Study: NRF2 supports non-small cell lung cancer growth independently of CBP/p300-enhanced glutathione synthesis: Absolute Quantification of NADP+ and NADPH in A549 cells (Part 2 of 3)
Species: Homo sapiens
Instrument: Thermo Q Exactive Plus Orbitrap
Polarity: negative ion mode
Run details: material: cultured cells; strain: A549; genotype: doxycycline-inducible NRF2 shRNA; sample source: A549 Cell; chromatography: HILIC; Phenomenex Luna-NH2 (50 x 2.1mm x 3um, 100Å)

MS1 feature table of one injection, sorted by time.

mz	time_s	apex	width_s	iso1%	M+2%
485.313	43	1.3e6	5	27	-
63.963	43	1.0e6	7	-	-
449.292	43	9.7e5	6	22	-
108.013	43	9.3e5	6	-	-
220.996	43	8.4e5	27	-	-
419.281	43	7.3e5	5	-	-
539.324	43	7.2e5	6	-	-
459.059	43	7.0e5	7	-	-
433.297	43	6.8e5	6	-	-
523.329	43	6.8e5	6	32	-
509.313	43	6.0e5	6	-	-
286.103	43	5.7e5	5	-	-
467.302	43	5.2e5	6	-	-
461.292	43	5.0e5	6	-	-
208.006	43	4.6e5	4	-	-
491.303	43	3.9e5	8	-	-
463.308	43	3.8e5	4	-	-
364.239	43	3.2e5	5	-	-
273.998	43	3.1e5	4	-	-
311.027	43	2.5e5	3	-	-
463.271	43	2.3e5	6	-	-
425.292	43	2.3e5	5	-	-
393.030	43	2.3e5	6	-	-
567.355	43	2.3e5	5	-	-
479.991	43	2.1e5	3	-	-
64.970	43	2.1e5	5	-	-
201.058	43	1.9e5	5	-	-
172.002	43	1.8e5	4	-	-
436.279	43	1.7e5	5	-	-
528.326	43	1.6e5	4	-	-
540.356	43	1.6e5	4	-	-
244.042	43	1.5e5	3	-	-
497.313	43	1.7e6	6	25	-
295.053	43	1.2e6	7	-	-
468.287	43	5.1e5	5	-	-
525.344	43	4.9e5	5	-	-
513.308	43	4.8e5	6	-	-
207.014	43	4.6e5	5	-	-
537.344	43	4.0e5	5	-	-
447.276	43	3.1e5	6	-	-
